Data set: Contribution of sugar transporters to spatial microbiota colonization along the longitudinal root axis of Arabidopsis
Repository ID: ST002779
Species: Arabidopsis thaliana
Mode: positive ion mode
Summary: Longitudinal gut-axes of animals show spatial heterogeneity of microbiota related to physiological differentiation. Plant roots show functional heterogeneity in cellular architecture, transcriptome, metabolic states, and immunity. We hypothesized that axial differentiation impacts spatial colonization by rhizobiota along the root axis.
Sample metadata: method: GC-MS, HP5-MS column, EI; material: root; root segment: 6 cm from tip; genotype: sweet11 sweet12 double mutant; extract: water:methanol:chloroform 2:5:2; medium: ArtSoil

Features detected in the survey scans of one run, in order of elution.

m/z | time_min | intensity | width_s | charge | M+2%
142.0 | 12.66 | 4.8e3 | 2 | - | -
203.0 | 12.66 | 2.7e3 | 2 | - | -
129.0 | 12.66 | 2.7e3 | 4 | - | -
114.0 | 12.66 | 2.7e3 | 2 | - | -
131.0 | 12.67 | 1.1e4 | 2 | - | -
258.1 | 12.67 | 6.2e3 | 2 | - | -
189.0 | 12.67 | 5.3e3 | 2 | - | -
219.1 | 12.67 | 3.0e3 | 3 | - | -
216.0 | 12.67 | 2.6e3 | 2 | - | -
172.0 | 12.67 | 2.0e3 | 2 | - | -
84.0 | 12.67 | 2.0e3 | 2 | - | -
246.0 | 12.67 | 2.0e3 | 3 | - | -
117.1 | 12.67 | 1.2e4 | 2 | - | -
218.1 | 12.67 | 1.1e4 | 2 | - | -
74.1 | 12.67 | 9.4e3 | 2 | - | -
100.0 | 12.67 | 8.5e3 | 2 | - | -
202.1 | 12.67 | 8.0e3 | 2 | - | -
133.0 | 12.67 | 7.7e3 | 3 | - | -
159.0 | 12.67 | 5.9e3 | 2 | - | -
215.1 | 12.67 | 4.4e3 | 2 | - | -
115.0 | 12.67 | 4.3e3 | 2 | - | -
190.1 | 12.67 | 4.0e3 | 2 | - | -
243.0 | 12.67 | 3.6e3 | 2 | - | -
333.1 | 12.67 | 3.5e3 | 2 | 1 | -
348.1 | 12.67 | 3.4e3 | 2 | - | -
118.0 | 12.67 | 3.2e3 | 2 | - | -
204.0 | 12.67 | 3.0e3 | 4 | - | -
128.0 | 12.67 | 2.8e3 | 2 | - | -
259.0 | 12.67 | 2.2e3 | 2 | - | -
144.0 | 12.67 | 2.0e3 | 2 | - | -
102.0 | 12.67 | 2.0e3 | 2 | - | -
101.0 | 12.67 | 2.0e3 | 3 | - | -
214.0 | 12.67 | 1.7e3 | 2 | - | -
103.0 | 12.67 | 6.6e3 | 6 | - | -
213.1 | 12.67 | 5.3e3 | 2 | - | -
143.0 | 12.67 | 2.9e3 | 2 | - | -
305.1 | 12.67 | 2.7e3 | 2 | - | -
271.1 | 12.68 | 4.2e3 | 1 | 1 | 19
307.1 | 12.69 | 3.4e3 | 3 | 1 | 22
174.0 | 12.75 | 2.4e3 | 2 | - | -
231.1 | 12.77 | 1.8e3 | 2 | - | -
197.1 | 12.79 | 2.7e3 | 2 | - | -
189.0 | 12.82 | 7.6e3 | 2 | 1 | -
160.0 | 12.82 | 3.8e3 | 2 | - | -
233.1 | 12.82 | 2.8e3 | 2 | - | -
277.1 | 12.82 | 4.2e3 | 2 | - | -
191.0 | 12.82 | 3.7e3 | 3 | 1 | -
89.0 | 12.82 | 2.8e3 | 3 | - | -
117.0 | 12.83 | 5.5e3 | 3 | - | -
205.1 | 12.83 | 4.5e3 | 3 | - | -
187.1 | 12.83 | 5.5e3 | 2 | - | -
129.0 | 12.83 | 5.0e3 | 2 | - | -
204.1 | 12.83 | 4.9e3 | 3 | - | -
303.1 | 12.83 | 4.8e3 | 1 | 1 | 21
139.0 | 12.83 | 3.0e3 | 3 | - | -
138.0 | 12.83 | 2.3e3 | 2 | - | -
185.0 | 12.83 | 2.0e3 | 4 | - | -
169.1 | 12.83 | 4.7e3 | 2 | - | -
95.0 | 12.83 | 1.7e3 | 3 | - | -
313.0 | 12.84 | 1.6e3 | 1 | 1 | 25
157.0 | 12.86 | 5.5e3 | 2 | - | -
84.0 | 12.86 | 5.1e3 | 2 | - | -
230.1 | 12.86 | 1.8e3 | 2 | - | -
172.1 | 12.86 | 1.7e3 | 2 | - | -
83.0 | 12.86 | 4.7e3 | 2 | - | -
90.0 | 12.86 | 4.7e3 | 2 | - | -
116.0 | 12.86 | 4.4e3 | 2 | - | -
158.0 | 12.86 | 3.7e3 | 2 | - | -
229.1 | 12.86 | 3.4e3 | 2 | - | -
275.0 | 12.86 | 2.7e3 | 2 | - | -
243.1 | 12.87 | 2.8e3 | 2 | - | -
181.0 | 12.90 | 2.4e3 | 2 | - | -
166.0 | 12.90 | 3.9e3 | 1 | - | -
224.0 | 12.90 | 2.4e3 | 2 | - | -
255.0 | 12.90 | 2.3e3 | 2 | - | -
199.1 | 12.90 | 9.0e3 | 1 | 1 | -
128.0 | 12.91 | 3.5e3 | 3 | - | -
146.0 | 12.91 | 2.4e3 | 7 | - | -
222.1 | 12.91 | 2.1e3 | 3 | - | -
205.0 | 12.91 | 2.0e3 | 3 | - | -
145.0 | 12.91 | 3.6e3 | 2 | - | -
261.1 | 12.91 | 2.9e3 | 2 | - | -
171.0 | 12.91 | 1.7e3 | 2 | - | -
129.0 | 12.92 | 1.1e4 | 2 | - | -
221.1 | 12.92 | 9.3e3 | 2 | - | -
306.1 | 12.92 | 4.7e3 | 2 | 1 | 21
288.1 | 12.92 | 3.5e3 | 2 | 1 | 16
165.0 | 12.92 | 3.5e3 | 2 | - | -
203.0 | 12.92 | 1.8e3 | 2 | - | -
219.1 | 12.92 | 2.1e3 | 2 | - | -
243.1 | 12.92 | 1.6e3 | 1 | - | -
275.1 | 12.93 | 7.6e3 | 2 | 1 | -
81.0 | 12.96 | 2.5e3 | 3 | - | -
109.0 | 12.96 | 2.1e3 | 3 | - | -
143.0 | 12.96 | 1.6e3 | 4 | - | -
137.1 | 12.96 | 3.5e3 | 2 | - | -
231.1 | 12.96 | 3.4e3 | 3 | - | -
82.1 | 12.96 | 2.5e3 | 2 | - | -
95.0 | 12.96 | 2.2e3 | 2 | - | -
151.1 | 12.96 | 2.1e3 | 2 | - | -
274.1 | 12.96 | 1.8e3 | 2 | - | -
110.0 | 12.96 | 1.7e3 | 10 | - | -
123.1 | 12.96 | 4.8e3 | 2 | - | -
161.0 | 12.96 | 3.2e3 | 2 | - | -
111.1 | 12.96 | 2.7e3 | 2 | - | -
96.0 | 12.96 | 2.5e3 | 3 | - | -
105.0 | 12.96 | 2.2e3 | 4 | - | -
125.1 | 12.96 | 1.9e3 | 2 | - | -
67.0 | 12.96 | 1.7e3 | 3 | - | -
160.1 | 12.97 | 1.2e4 | 2 | - | -
84.1 | 12.97 | 1.1e4 | 2 | - | -
321.1 | 12.97 | 5.7e3 | 2 | 1 | -
83.1 | 12.97 | 4.0e3 | 2 | - | -
180.1 | 12.97 | 3.0e3 | 2 | - | -
179.1 | 12.97 | 2.9e3 | 2 | - | -
362.1 | 12.97 | 2.7e3 | 2 | 1 | 20
191.0 | 12.97 | 2.6e3 | 3 | - | -
85.0 | 12.97 | 1.8e3 | 2 | - | -
138.1 | 12.97 | 1.8e3 | 2 | - | -
190.0 | 12.97 | 1.7e3 | 2 | - | -
306.1 | 12.97 | 1.7e3 | 2 | - | -
156.1 | 12.97 | 7.7e3 | 2 | - | -
189.0 | 12.97 | 6.6e3 | 2 | - | -
230.0 | 12.97 | 3.0e3 | 2 | - | -
102.0 | 12.97 | 3.0e3 | 2 | - | -
305.0 | 12.97 | 2.2e3 | 3 | - | -
157.0 | 12.97 | 2.0e3 | 2 | - | -
232.1 | 12.97 | 1.8e3 | 3 | - | -
259.0 | 12.97 | 1.7e3 | 2 | - | -
233.1 | 12.97 | 1.7e3 | 2 | - | -
245.1 | 12.98 | 3.3e3 | 2 | - | -
255.0 | 12.99 | 3.0e3 | 2 | - | -
345.1 | 12.99 | 3.4e3 | 1 | - | -
255.1 | 12.99 | 3.1e3 | 1 | - | -
319.1 | 13.00 | 2.0e3 | 3 | - | -
307.1 | 13.01 | 2.5e3 | 2 | 1 | -
100.0 | 13.02 | 8.5e3 | 2 | - | -
114.1 | 13.02 | 2.4e3 | 2 | - | -
113.0 | 13.03 | 3.3e3 | 2 | - | -
273.0 | 13.03 | 2.1e3 | 2 | - | -
103.0 | 13.04 | 1.2e4 | 2 | 1 | -
133.0 | 13.04 | 9.8e3 | 2 | - | -
243.1 | 13.04 | 8.3e3 | 2 | - | -
117.0 | 13.04 | 8.1e3 | 2 | - | -
143.0 | 13.04 | 7.3e3 | 2 | 1 | 27
142.0 | 13.04 | 3.9e3 | 2 | - | -
116.0 | 13.04 | 3.8e3 | 2 | - | -
171.0 | 13.04 | 3.5e3 | 2 | - | -
81.0 | 13.04 | 3.1e3 | 2 | - | -
317.1 | 13.04 | 3.0e3 | 2 | 1 | -
332.2 | 13.04 | 2.7e3 | 1 | - | -
157.0 | 13.04 | 2.7e3 | 3 | - | -
231.1 | 13.04 | 2.4e3 | 2 | - | -
199.0 | 13.04 | 2.3e3 | 1 | - | -
177.0 | 13.04 | 2.2e3 | 2 | 1 | -
183.0 | 13.04 | 1.9e3 | 1 | - | -
85.0 | 13.04 | 1.8e3 | 2 | - | -
161.0 | 13.04 | 5.2e3 | 2 | 1 | -
260.1 | 13.04 | 5.0e3 | 2 | - | -
101.0 | 13.04 | 4.5e3 | 2 | - | -
155.0 | 13.04 | 3.4e3 | 2 | - | -
245.1 | 13.04 | 2.7e3 | 2 | - | -
244.1 | 13.04 | 2.5e3 | 2 | - | -
169.0 | 13.04 | 2.3e3 | 1 | - | -
203.0 | 13.04 | 1.9e3 | 2 | - | -
305.1 | 13.04 | 1.8e3 | 1 | - | -
261.1 | 13.04 | 1.8e3 | 2 | - | -
163.0 | 13.04 | 1.7e3 | 2 | 1 | -
159.0 | 13.04 | 1.6e3 | 2 | - | -
242.1 | 13.06 | 6.4e3 | 3 | - | -
70.0 | 13.06 | 2.9e3 | 3 | - | -
281.0 | 13.07 | 6.1e3 | 2 | - | -
207.0 | 13.08 | 9.9e3 | 2 | 1 | 15
295.1 | 13.08 | 7.9e3 | 2 | 1 | 20
282.0 | 13.08 | 2.1e3 | 2 | - | -
341.0 | 13.08 | 4.2e3 | 2 | 1 | 28
369.1 | 13.08 | 3.6e3 | 2 | 1 | 26
355.0 | 13.08 | 2.3e3 | 2 | 1 | 23
326.9 | 13.08 | 2.1e3 | 2 | - | -
319.1 | 13.08 | 1.9e3 | 2 | 1 | 21
217.1 | 13.09 | 4.6e3 | 2 | - | -
173.0 | 13.09 | 1.7e3 | 2 | - | -
269.0 | 13.10 | 1.6e3 | 2 | - | -
197.1 | 13.13 | 4.3e3 | 6 | 1 | -
146.1 | 13.17 | 2.0e3 | 4 | - | -
416.1 | 13.18 | 2.5e3 | 2 | - | -
202.1 | 13.25 | 5.2e3 | 2 | - | -
115.0 | 13.25 | 5.1e3 | 2 | - | -
154.1 | 13.25 | 2.6e3 | 2 | - | -
173.0 | 13.25 | 2.2e3 | 2 | - | -
81.0 | 13.25 | 1.9e3 | 3 | - | -
304.1 | 13.25 | 8.7e3 | 2 | - | -
221.1 | 13.25 | 8.6e3 | 2 | 1 | 16
230.1 | 13.25 | 6.9e3 | 2 | - | -
305.1 | 13.25 | 5.8e3 | 2 | - | -
172.0 | 13.25 | 4.3e3 | 2 | - | -
346.1 | 13.25 | 4.2e3 | 2 | - | -
143.0 | 13.25 | 3.7e3 | 3 | - | -
114.0 | 13.25 | 3.4e3 | 2 | - | -
231.1 | 13.25 | 3.2e3 | 2 | - | -
